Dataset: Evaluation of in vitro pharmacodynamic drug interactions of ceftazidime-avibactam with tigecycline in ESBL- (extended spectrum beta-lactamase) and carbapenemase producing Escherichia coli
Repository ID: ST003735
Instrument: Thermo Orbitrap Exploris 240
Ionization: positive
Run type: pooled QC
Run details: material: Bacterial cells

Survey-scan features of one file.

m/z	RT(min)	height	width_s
272.1602	8.91	9.0e5	8
426.2454	8.91	7.1e5	19
541.3449	8.91	6.1e5	8
521.2812	8.93	2.6e6	5
511.2366	8.93	1.7e6	13
261.1531	8.93	8.5e5	5
148.0603	8.93	8.2e5	15
299.1000	8.93	7.0e5	13
354.1632	8.94	9.8e5	6
489.2896	8.94	9.1e5	13
94.0619	8.94	7.6e5	9
592.3182	8.94	6.6e5	4
559.3805	8.96	2.6e6	10
176.0916	8.97	1.7e6	12
281.1129	8.97	1.0e6	10
348.1762	8.99	1.2e6	12
296.0662	8.99	7.3e5	10
251.1406	9.00	3.9e6	15
488.2862	9.00	2.7e6	16
443.2242	9.00	1.5e6	11
519.2292	9.00	1.3e6	5
228.4187	9.00	1.2e6	9
393.2492	9.00	1.1e6	18
250.1443	9.00	9.9e5	14
465.2065	9.00	9.6e5	9
539.2813	9.00	6.7e5	11
122.0992	9.02	4.2e6	7
424.2072	9.02	1.8e6	6
87.0439	9.02	1.6e6	9
228.4162	9.02	1.5e6	12
104.0728	9.02	1.1e6	8
261.0901	9.02	8.9e5	15
717.5217	9.02	6.8e5	6
74.0599	9.03	7.2e6	6
521.2808	9.03	5.1e6	5
360.2614	9.03	1.2e6	8
305.1082	9.03	9.8e5	7
477.2550	9.03	7.7e5	12
86.0948	9.03	7.1e5	8
489.2549	9.05	4.3e6	7
575.3025	9.05	2.6e6	5
336.1912	9.05	2.0e6	7
373.2804	9.05	1.8e6	7
284.1292	9.05	1.8e6	5
334.1394	9.05	1.7e6	8
543.2630	9.05	1.6e6	5
386.1919	9.05	1.5e6	7
291.0973	9.05	8.7e5	7
622.3279	9.05	7.7e5	7
337.1477	9.07	3.2e6	7
442.2290	9.07	9.3e5	9
193.1312	9.07	8.8e5	7
105.0675	9.07	6.4e5	10
250.0243	9.08	6.5e5	4
362.1917	9.10	7.4e6	16
129.0655	9.10	6.9e6	7
308.1237	9.10	2.2e6	8
244.1288	9.10	2.0e6	7
473.2346	9.10	1.7e6	8
531.2762	9.10	1.5e6	4
421.2552	9.10	1.4e6	7
556.2713	9.10	9.9e5	11
218.1150	9.10	8.4e5	7
596.3024	9.10	8.1e5	15
249.1249	9.10	7.5e5	7
381.1740	9.10	7.2e5	14
189.0867	9.10	6.9e5	18
84.0442	9.10	6.7e5	9
83.0602	9.10	6.5e5	7
330.1055	9.10	6.0e5	7
384.1736	9.11	1.8e6	10
124.0788	9.11	1.5e6	8
304.2994	9.11	1.1e6	47
460.3122	9.11	9.8e5	23
70.0638	9.11	6.4e5	12
199.1075	9.11	6.2e5	12
148.0773	9.11	6.1e5	28
301.1501	9.13	2.5e6	9
176.1027	9.13	1.4e6	13
184.0714	9.13	6.6e5	9
131.1177	9.13	6.2e5	117
217.1290	9.14	2.0e6	12
414.1976	9.14	1.9e6	11
122.1001	9.14	1.8e6	4
332.3307	9.14	1.6e6	68
505.2318	9.14	1.0e6	14
283.1395	9.16	1.5e6	10
738.3766	9.16	6.0e5	9
134.0809	9.17	2.5e6	7
122.0993	9.17	2.2e6	6
424.2073	9.17	2.2e6	6
359.1920	9.17	1.6e6	11
306.1654	9.17	1.3e6	8
201.1231	9.17	7.2e5	9
86.0962	9.20	6.8e6	17
521.2808	9.20	4.0e6	5
368.2286	9.20	2.2e6	11
332.1811	9.20	1.9e6	6
287.1031	9.20	1.1e6	14
367.1584	9.20	9.2e5	14
543.2629	9.20	8.4e5	5
148.0602	9.20	8.1e5	6
262.1410	9.20	7.4e5	6
475.2391	9.22	3.7e6	10
86.0599	9.22	1.3e6	19
237.0900	9.22	8.8e5	9
159.0761	9.22	6.1e5	11
428.2134	9.22	5.8e5	11
74.0599	9.24	5.8e6	15
357.1764	9.24	4.2e6	13
322.1426	9.24	2.7e6	11
589.3656	9.24	2.7e6	13
283.1275	9.25	5.0e6	8
334.1393	9.25	1.8e6	7
349.1502	9.25	8.6e5	7
271.1509	9.25	8.3e5	6
474.2550	9.25	5.9e5	11
502.3339	9.27	4.4e6	10
239.1023	9.27	2.4e6	7
318.1655	9.27	1.8e6	15
455.2241	9.27	8.1e5	8
72.0806	9.30	4.4e6	19
487.2503	9.30	1.1e6	11
345.1876	9.30	8.1e5	7
122.0624	9.30	6.6e5	8
403.1753	9.31	2.1e6	8
398.2393	9.31	8.1e5	17
463.1852	9.31	6.0e5	10
444.3174	9.33	1.6e6	10
386.1917	9.33	1.6e6	10
383.2033	9.33	1.0e6	12
146.0809	9.33	8.2e5	21
724.3721	9.34	8.4e5	9
581.2951	9.36	7.0e5	8
182.0921	9.37	5.5e6	13
388.1508	9.37	2.5e6	16
199.1075	9.37	1.9e6	9
183.1125	9.37	9.3e5	6
248.1320	9.37	7.6e5	7
685.3504	9.39	6.3e5	11
249.0979	9.40	1.5e6	9
482.2351	9.40	7.5e5	7
408.1850	9.40	6.8e5	7
198.1235	9.40	6.5e5	15
386.2029	9.42	1.6e6	11
289.0903	9.42	9.2e5	10
439.1931	9.42	5.9e5	7
303.1448	9.44	9.5e5	11
188.0350	9.44	8.7e5	9
75.0261	9.44	7.6e5	9
74.0235	9.44	6.8e5	11
174.0952	9.45	4.3e6	8
393.2492	9.45	3.3e6	9
265.1292	9.45	2.4e6	10
467.2606	9.45	1.3e6	8
149.0264	9.45	1.1e6	9
287.1478	9.45	1.1e6	7
456.3175	9.45	8.7e5	15
70.0650	9.48	7.2e6	43
72.0806	9.48	4.3e6	10
325.1501	9.48	7.0e5	15
476.2820	9.48	6.3e5	9
279.1448	9.50	4.9e6	10
345.1765	9.50	2.6e6	8
304.1499	9.50	1.4e6	16
487.2393	9.50	7.1e5	12
440.2247	9.51	1.7e6	7
431.2132	9.51	1.5e6	18
228.1562	9.51	1.3e6	7
269.1104	9.51	8.4e5	5
183.1125	9.53	1.1e6	7
368.1924	9.53	9.3e5	7
222.0759	9.53	7.7e5	6
295.0954	9.53	7.6e5	19
90.0548	9.54	6.7e6	23
261.0901	9.54	4.2e6	7
375.1692	9.54	6.1e5	7
475.2393	9.56	1.7e6	13
232.1734	9.56	7.7e5	108
315.1771	9.56	6.1e5	8
365.1051	9.56	5.8e5	7
449.2139	9.58	2.7e6	7
487.2029	9.58	8.3e5	6
122.0839	9.58	6.3e5	20
86.0963	9.59	6.6e6	13
244.1290	9.59	5.2e6	7
150.0581	9.59	4.9e6	4
123.0843	9.59	4.6e6	46
465.2009	9.59	3.5e6	9
558.2873	9.59	2.7e6	9
189.1231	9.59	2.4e6	41
373.2554	9.59	2.2e6	11
180.0865	9.59	2.1e6	7
102.0548	9.59	1.8e6	19
362.1919	9.59	1.4e6	9
642.3080	9.59	9.0e5	9
315.0676	9.59	7.3e5	6
459.2445	9.59	7.1e5	10
72.0806	9.61	5.2e6	6
302.1819	9.61	1.9e6	9
